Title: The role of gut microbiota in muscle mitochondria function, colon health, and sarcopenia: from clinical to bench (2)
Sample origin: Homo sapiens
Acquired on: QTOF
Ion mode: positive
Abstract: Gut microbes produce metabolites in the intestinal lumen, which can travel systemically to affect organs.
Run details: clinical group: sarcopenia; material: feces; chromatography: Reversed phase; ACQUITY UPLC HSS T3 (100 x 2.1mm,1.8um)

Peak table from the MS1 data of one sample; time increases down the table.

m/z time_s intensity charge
127.0 129 4.0e2 -
152.1 129 3.5e2 -
353.2 129 2.6e2 -
260.2 129 1.4e3 1
299.2 129 6.1e2 -
298.2 129 5.3e2 -
125.0 129 4.7e2 -
73.0 129 4.6e2 -
187.1 129 3.9e2 -
298.2 129 3.8e2 -
169.1 129 3.4e2 -
199.1 130 1.1e3 -
101.0 130 8.3e2 -
142.1 130 4.4e2 -
218.1 130 3.7e2 -
91.0 130 3.7e2 -
294.1 130 3.4e2 -
185.1 130 1.9e3 -
245.2 130 1.1e3 -
71.0 130 9.2e2 -
235.1 130 7.7e2 -
130.1 130 7.6e2 -
170.1 130 7.1e2 -
84.1 130 6.2e2 -
164.1 130 6.0e2 -
328.1 130 5.4e2 -
81.0 130 3.8e2 -
334.2 130 3.7e2 -
139.1 130 3.7e2 -
271.2 130 3.5e2 -
327.2 131 1.1e3 -
238.1 131 8.4e2 -
300.2 131 8.0e2 -
311.1 131 6.9e2 -
144.1 131 6.5e2 -
268.1 131 3.5e2 -
133.0 131 3.4e2 -
97.0 131 3.4e2 -
317.1 131 3.2e2 -
242.1 131 1.2e3 -
